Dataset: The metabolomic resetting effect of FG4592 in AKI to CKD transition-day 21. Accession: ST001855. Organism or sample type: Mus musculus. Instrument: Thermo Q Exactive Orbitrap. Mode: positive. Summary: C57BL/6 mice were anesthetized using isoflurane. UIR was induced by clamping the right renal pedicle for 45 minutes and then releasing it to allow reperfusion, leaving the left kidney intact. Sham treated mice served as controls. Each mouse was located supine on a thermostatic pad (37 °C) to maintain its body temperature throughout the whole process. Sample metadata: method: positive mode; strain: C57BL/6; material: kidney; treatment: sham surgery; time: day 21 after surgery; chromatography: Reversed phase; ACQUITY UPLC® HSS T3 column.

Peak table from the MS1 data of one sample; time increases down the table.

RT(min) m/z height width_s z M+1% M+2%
10.38 146.1 3.8e5 6 - - -
10.38 119.1 3.2e5 51 - - -
10.38 217.2 2.9e5 77 - - -
10.38 125.1 2.3e5 10 - - -
10.40 200.0 9.7e5 6 - - -
10.40 101.1 7.1e5 45 - - -
10.40 110.5 4.6e5 16 - - -
10.42 132.1 3.1e6 20 1 8 -
10.42 199.2 1.1e6 23 1 23 -
10.42 206.1 3.2e5 9 - - -
10.42 169.1 2.4e5 11 - - -
10.42 211.1 1.8e5 11 - - -
10.45 548.3 5.3e5 5 - - -
10.45 185.1 2.4e5 27 - - -
10.47 171.1 6.7e5 15 - - -
10.47 138.1 3.5e5 8 - - -
10.47 878.7 3.3e5 9 - - -
10.47 976.3 2.6e5 24 - - -
10.47 232.2 2.4e5 11 - - -
10.47 117.1 2.2e5 20 - - -
10.50 123.1 1.0e6 20 1 11 -
10.50 224.1 6.2e5 20 - - -
10.50 187.1 3.5e5 20 - - -
10.50 206.1 3.2e5 14 - - -
10.50 156.0 2.5e5 159 - - -
10.50 799.3 2.3e5 12 - - -
10.50 168.1 1.9e5 23 - - -
10.50 878.5 1.8e5 8 - - -
10.53 136.1 1.1e6 27 - - -
10.53 127.1 6.2e5 11 - - -
10.53 112.0 5.6e5 6 - - -
10.53 151.1 5.5e5 19 - - -
10.53 107.1 5.2e5 8 - - -
10.53 799.0 3.2e5 17 - - -
10.55 116.1 1.8e6 6 - - -
10.55 592.4 6.2e5 6 - - -
10.55 878.7 4.3e5 9 - - -
10.55 128.1 3.3e5 24 - - -
10.55 878.8 3.2e5 17 - - -
10.55 798.7 3.1e5 15 - - -
10.58 130.1 6.5e5 17 - - -
10.58 152.0 3.7e5 6 - - -
10.58 798.8 3.4e5 14 - - -
10.58 98.1 3.0e5 72 - - -
10.58 185.1 3.0e5 12 - - -
10.58 169.1 2.5e5 11 - - -
10.60 200.0 1.2e6 35 1 10 -
10.60 111.1 9.7e5 17 - - -
10.60 158.1 5.2e5 60 1 14 -
10.60 110.5 5.0e5 15 - - -
10.60 131.1 4.4e5 5 - - -
10.60 798.8 3.9e5 14 - - -
10.60 310.1 3.8e5 6 - - -
10.60 799.1 3.1e5 29 - - -
10.60 799.2 3.0e5 14 - - -
10.60 976.5 2.8e5 14 - - -
10.60 799.3 1.9e5 20 - - -
10.63 116.1 1.9e6 12 1 12 -
10.63 166.1 1.3e6 39 1 8 15
10.63 176.1 8.6e5 6 - - -
10.63 636.4 6.2e5 6 - - -
10.63 141.1 3.8e5 17 - - -
10.63 191.1 3.4e5 48 - - -
10.63 179.1 2.9e5 65 - - -
10.63 879.0 2.8e5 14 - - -
10.63 152.1 2.5e5 30 - - -
10.66 132.1 3.1e6 8 1 8 5
10.66 353.2 2.2e6 6 - - -
10.66 205.1 2.1e6 12 - - -
10.66 101.1 2.0e6 21 - - -
10.66 114.1 1.7e6 17 1 8 -
10.66 200.1 1.0e6 8 1 11 -
10.66 393.2 9.8e5 6 - - -
10.66 129.1 7.8e5 20 - - -
10.66 194.1 7.1e5 12 - - -
10.66 223.1 5.9e5 130 - - -
10.66 798.9 4.2e5 14 - - -
10.66 128.1 3.3e5 9 - - -
10.66 335.2 3.2e5 8 - - -
10.66 878.9 2.8e5 14 - - -
10.66 285.1 2.6e5 8 - - -
10.66 976.1 2.2e5 29 - - -
10.66 167.1 1.9e5 51 - - -
10.68 123.1 9.8e5 11 - - -
10.68 121.0 4.0e5 15 - - -
10.71 187.1 2.8e5 8 - - -
10.71 976.2 2.8e5 15 - - -
10.71 185.1 2.4e5 9 - - -
10.71 139.0 2.4e5 12 - - -
10.73 191.1 2.8e5 6 - - -
10.73 137.1 1.8e5 13 - - -
10.75 129.1 7.6e5 20 - - -
10.75 186.1 2.5e5 358 - - -
10.75 123.0 1.9e5 175 - - -
10.78 205.1 2.2e6 9 1 14 -
10.78 194.1 7.6e5 15 - - -
10.81 101.1 7.3e5 23 - - -
10.81 151.1 5.2e5 10 - - -
10.81 174.1 2.8e5 38 - - -
10.81 122.1 2.3e5 48 - - -
10.81 168.1 1.9e5 16 - - -
10.81 211.1 1.8e5 29 - - -
10.83 171.1 2.4e6 15 1 10 -
10.83 200.0 1.1e6 6 1 6 -
10.83 128.1 1.0e6 110 - - -
10.83 123.1 8.7e5 12 - - -
10.83 140.1 8.5e5 77 - - -
10.83 237.2 3.4e5 49 - - -
10.85 132.1 3.4e6 10 1 6 -
10.85 144.1 1.3e6 70 - - -
10.85 127.0 8.7e5 50 - - -
10.85 112.0 7.7e5 6 - - -
10.85 89.5 4.8e5 48 - - -
10.85 284.3 4.5e5 39 - - -
10.85 141.1 4.4e5 21 - - -
10.85 130.5 4.2e5 7 - - -
10.85 155.1 2.7e5 81 - - -
10.85 209.1 2.2e5 9 - - -
10.88 151.1 5.2e5 7 - - -
10.88 119.1 2.7e5 9 - - -
10.88 176.1 2.6e5 20 - - -
10.90 183.0 1.1e6 6 1 7 -
10.90 191.1 3.8e5 200 1 20 -
10.90 316.3 3.4e5 33 - - -
10.90 139.1 2.2e5 30 - - -
10.93 219.2 7.1e5 8 - - -
10.93 128.1 3.3e5 9 - - -
10.93 810.7 3.0e5 8 - - -
10.93 212.1 2.8e5 6 - - -
10.93 891.3 1.8e5 35 - - -
10.95 123.1 1.1e6 32 - - -
10.95 199.2 8.9e5 17 - - -
10.95 357.3 8.2e5 6 - - -
10.98 171.1 2.2e6 6 - - -
10.98 114.1 4.3e5 83 - - -
10.98 315.1 2.6e5 6 - - -
10.98 393.2 1.9e5 9 - - -
10.98 149.1 1.9e5 23 - - -
11.01 151.1 5.6e5 18 - - -
11.01 221.1 3.2e5 77 - - -
11.01 125.1 2.7e5 23 - - -
11.01 119.1 2.6e5 26 - - -
11.03 423.3 8.6e5 6 - - -
11.03 232.1 4.6e5 9 1 14 -
11.03 200.2 3.7e5 11 - - -
11.03 141.1 3.5e5 9 - - -
11.03 891.8 2.2e5 20 - - -
11.03 122.1 2.0e5 18 - - -
11.03 162.1 1.8e5 30 - - -
11.06 132.1 2.6e6 9 1 3 3
11.06 205.1 2.4e6 20 - - -
11.06 114.1 1.6e6 12 1 8 -
11.06 129.1 5.9e5 8 - - -
11.06 222.1 2.5e5 17 - - -
11.06 810.5 2.0e5 51 - - -
11.08 112.0 8.9e5 23 - - -
11.08 111.1 7.6e5 11 - - -
11.08 257.2 3.2e5 8 - - -
11.08 335.2 2.9e5 9 - - -
11.08 822.3 2.7e5 24 - - -
11.08 125.1 2.5e5 35 - - -
11.11 132.1 3.0e6 6 1 3 3
11.11 116.1 1.9e6 38 - - -
11.11 194.1 7.0e5 23 - - -
11.11 128.1 3.5e5 12 - - -
11.11 185.1 2.5e5 20 - - -
11.11 169.1 2.4e5 14 - - -
11.11 939.9 2.4e5 33 - - -
11.11 810.5 2.4e5 21 - - -
11.11 168.1 2.3e5 27 - - -
11.13 112.0 8.6e5 6 - - -
11.13 121.0 3.9e5 15 - - -
11.13 822.4 3.4e5 13 - - -
11.13 891.5 1.9e5 23 - - -
11.13 211.1 1.8e5 21 - - -
11.16 160.1 7.6e5 9 1 12 -
11.16 216.2 4.7e5 6 - - -
11.16 178.1 4.7e5 6 - - -
11.16 313.2 2.4e5 9 - - -
11.18 205.1 2.3e6 12 1 13 -
11.18 216.2 6.2e5 7 - - -
11.18 141.1 4.1e5 13 - - -
11.18 731.3 2.1e5 35 - - -
11.18 822.8 2.1e5 26 - - -
11.18 198.0 1.9e5 16 - - -
11.21 111.0 2.3e6 6 - - -
11.21 171.1 2.3e6 10 - - -
11.21 199.2 1.0e6 17 - - -
11.21 111.0 6.7e5 4 - - -
11.21 160.1 2.9e5 131 - - -
11.21 139.1 2.4e5 23 - - -
11.21 133.1 2.2e5 23 - - -
11.23 331.2 1.7e6 6 1 25 -
11.23 166.1 1.4e6 50 - - -
11.23 166.1 8.7e5 4 - - -
11.23 940.0 3.8e5 20 - - -
11.23 114.1 3.7e5 21 - - -
11.23 98.1 3.0e5 51 - - -
11.23 237.2 2.9e5 9 - - -
11.23 939.6 2.2e5 12 - - -
11.23 168.1 2.0e5 20 - - -
11.26 136.1 1.1e6 18 - - -
11.26 101.1 9.2e5 16 - - -
11.26 185.1 2.8e5 47 - - -
11.26 731.4 2.2e5 33 - - -
11.26 891.6 2.1e5 13 - - -
11.26 180.1 2.1e5 176 - - -
11.28 202.2 1.8e6 9 1 17 -
11.28 112.0 1.1e6 14 - - -
11.28 151.1 6.1e5 15 1 12 26
11.28 141.1 3.8e5 6 - - -
11.28 340.2 3.6e5 6 - - -
11.28 939.7 2.6e5 33 - - -
11.28 139.1 2.6e5 29 - - -
11.28 149.0 2.0e5 68 - - -
11.31 158.1 5.2e5 75 - - -
11.31 144.1 3.9e5 6 - - -
11.31 286.2 2.2e5 4 - - -
11.33 312.2 9.4e5 3 - - -
11.33 123.1 8.6e5 8 1 13 -
11.33 169.1 6.3e5 6 - - -
11.33 159.1 5.9e5 5 - - -
11.33 114.1 4.8e5 17 - - -
11.33 228.2 2.3e5 14 - - -
11.33 257.3 1.9e5 16 - - -
11.36 205.1 2.2e6 11 - - -
11.36 110.5 5.4e5 41 - - -
11.36 822.6 3.4e5 26 - - -
11.36 174.1 3.1e5 21 - - -
11.36 100.1 2.9e5 88 - - -
11.36 178.1 2.5e5 6 - - -
11.36 169.1 2.0e5 6 - - -
11.36 940.1 2.0e5 20 - - -
11.38 171.1 2.2e6 14 1 11 -
11.38 316.3 5.5e5 30 - - -
11.38 132.1 4.9e5 12 - - -
11.38 146.1 4.5e5 42 - - -
11.38 822.4 3.0e5 14 - - -
11.38 200.1 2.7e5 59 - - -
11.41 205.1 2.2e6 9 - - -
11.41 200.0 8.1e5 6 - - -
11.41 129.1 7.4e5 9 - - -
11.41 146.1 3.8e5 11 - - -
11.41 179.1 2.8e5 100 - - -
11.41 137.1 2.1e5 21 - - -
11.41 731.2 2.1e5 29 - - -
11.41 165.1 1.9e5 11 - - -
11.43 132.1 3.0e6 18 - - -
11.43 224.1 5.6e5 11 - - -
11.43 119.1 3.9e5 20 - - -
11.43 129.1 3.9e5 192 - - -
11.43 187.1 3.4e5 12 - - -
11.43 471.5 3.1e5 5 - - -
11.43 237.2 2.8e5 15 - - -
11.43 236.2 2.8e5 6 - - -
11.43 169.1 2.5e5 24 - - -
11.43 147.1 2.1e5 6 - - -
11.46 306.2 1.9e6 6 - - -
11.46 114.1 1.5e6 14 - - -
11.46 155.1 6.7e5 6 - - -
11.46 194.1 6.6e5 11 1 18 -
11.46 107.1 5.1e5 17 - - -
11.46 141.1 4.2e5 11 - - -
11.46 295.2 3.3e5 6 - - -
11.46 198.0 2.7e5 24 - - -
11.46 257.3 2.3e5 8 - - -
11.46 152.1 2.1e5 29 - - -
11.48 312.2 1.2e6 6 - - -
11.48 123.1 9.8e5 15 - - -
11.48 129.1 7.1e5 12 - - -
11.51 200.0 7.6e5 9 - - -
11.51 127.1 5.0e5 7 - - -
11.51 193.1 4.1e5 13 - - -
11.51 508.4 2.9e5 30 - - -
11.54 205.1 2.3e6 11 - - -
11.54 171.1 2.1e6 7 - - -
11.54 120.1 7.8e5 131 - - -
11.54 144.1 5.6e5 13 - - -
11.54 224.1 5.1e5 7 - - -
11.54 112.1 2.3e5 62 - - -
11.54 168.1 2.3e5 21 - - -
11.56 113.0 1.5e6 121 - - -
11.56 144.1 1.3e6 13 - - -
11.56 194.1 6.6e5 16 - - -
11.56 150.1 4.5e5 184 - - -
11.56 237.2 2.8e5 9 - - -
11.56 257.3 2.5e5 7 - - -
11.56 137.1 2.2e5 146 - - -
11.56 137.1 2.1e5 21 - - -
11.56 181.1 1.9e5 6 - - -
11.56 183.1 1.9e5 36 - - -
11.58 128.1 1.0e6 39 - - -
11.58 200.0 9.9e5 22 - - -
11.58 126.1 6.2e5 110 - - -
11.58 304.3 2.0e5 9 - - -
11.61 205.1 2.2e6 6 1 13 5
11.61 187.1 3.0e5 13 - - -
11.61 98.1 2.6e5 10 - - -
11.61 122.1 2.4e5 33 - - -
11.61 168.1 1.8e5 20 - - -
11.63 102.1 2.2e6 23 - - -
11.63 114.1 1.5e6 18 - - -
11.63 183.0 1.3e6 9 - - -
11.63 199.2 8.7e5 16 1 16 -
11.63 107.1 5.4e5 90 - - -
11.63 146.1 3.4e5 57 - - -
11.63 100.1 2.4e5 83 - - -
11.63 117.1 2.3e5 42 - - -
11.63 297.3 2.1e5 18 - - -
11.63 133.1 2.0e5 27 - - -
11.66 112.0 1.5e6 6 - - -
11.66 274.2 4.1e5 6 - - -
11.66 237.2 2.9e5 6 - - -
11.66 179.1 2.4e5 7 - - -
11.66 183.1 2.3e5 26 - - -
11.68 256.3 1.8e6 24 1 19 -
11.68 199.2 9.3e5 9 1 15 -
11.68 129.1 6.9e5 12 - - -
11.68 286.2 5.3e5 5 - - -
11.68 169.1 2.4e5 16 - - -
11.71 316.3 8.7e5 18 1 17 -
11.71 198.0 3.7e5 15 - - -
11.71 128.1 3.6e5 7 - - -
11.71 181.1 2.6e5 21 - - -
11.71 149.1 2.0e5 15 - - -
11.73 171.1 2.2e6 6 - - -
11.73 144.1 2.0e6 9 1 8 6
11.73 140.1 1.0e6 29 - - -
11.73 198.2 7.6e5 6 - - -
11.73 180.2 6.2e5 8 - - -
11.73 158.1 5.1e5 51 - - -
11.73 219.2 2.2e5 15 - - -
11.73 282.2 1.9e5 7 - - -
11.76 101.1 9.9e5 20 - - -
11.76 133.1 2.1e5 6 - - -
11.76 130.2 2.0e5 11 - - -
11.76 209.2 1.9e5 33 - - -
11.78 200.0 8.0e5 6 - - -
11.78 315.1 7.1e5 8 - - -
11.78 129.1 5.7e5 9 - - -
11.78 141.1 4.5e5 6 - - -
11.78 187.1 3.4e5 14 - - -
11.78 226.1 2.0e5 8 - - -
11.81 199.2 7.6e5 8 - - -
11.81 207.1 5.6e5 5 - - -
11.83 171.1 2.2e6 6 - - -
11.83 132.1 4.4e5 5 - - -
11.83 324.2 3.0e5 21 - - -
11.83 317.3 2.3e5 8 - - -
11.83 482.4 2.2e5 35 - - -
11.83 211.1 1.8e5 44 - - -
11.86 184.1 1.7e6 8 1 15 -
11.86 194.1 6.8e5 18 - - -
11.86 260.2 6.4e5 6 - - -
11.86 129.1 6.4e5 27 - - -
11.86 89.5 5.4e5 45 - - -
11.86 114.1 5.1e5 51 - - -
11.86 267.2 4.2e5 8 - - -
11.86 297.3 3.8e5 11 - - -
11.89 199.2 8.2e5 26 - - -
11.89 518.3 3.7e5 38 - - -
11.89 467.3 3.4e5 12 - - -
11.89 100.1 3.3e5 11 - - -
11.89 160.1 2.8e5 36 - - -
11.89 152.1 2.5e5 69 - - -
11.91 112.0 1.9e6 6 - - -
11.91 438.3 8.5e5 62 - - -
11.91 485.3 6.8e5 6 - - -
11.91 224.1 6.6e5 32 1 14 -
11.91 401.3 6.6e5 5 - - -
11.91 212.1 6.5e5 11 - - -
11.91 697.3 3.8e5 6 - - -
11.91 195.1 2.8e5 11 - - -
11.91 137.1 2.1e5 12 - - -
11.94 496.3 3.4e6 57 1 31 9
11.94 171.1 2.2e6 15 - - -
11.94 427.3 1.0e6 6 - - -
11.94 304.3 5.0e5 5 - - -
11.94 141.1 5.0e5 9 - - -
11.94 174.1 3.2e5 44 - - -
11.94 169.1 2.8e5 15 - - -
11.94 387.3 2.2e5 9 - - -
11.94 100.1 2.2e5 13 - - -
11.94 230.2 1.9e5 17 - - -
11.96 132.1 3.0e6 11 - - -
11.96 116.1 1.9e6 42 - - -
11.96 284.3 1.3e6 36 1 23 -
11.96 232.2 1.1e6 9 - - -
11.96 123.1 9.4e5 42 - - -
11.96 214.1 8.8e5 9 1 18 -
11.96 127.1 7.3e5 11 - - -
11.96 236.2 7.2e5 9 - - -
11.96 237.2 2.9e5 18 - - -
11.96 186.1 2.6e5 38 - - -
11.96 119.1 2.6e5 26 - - -
11.96 139.1 2.5e5 10 - - -
11.96 271.1 2.3e5 9 - - -
11.96 252.2 2.3e5 8 - - -
11.96 317.3 2.2e5 11 - - -
11.96 122.1 1.9e5 180 - - -
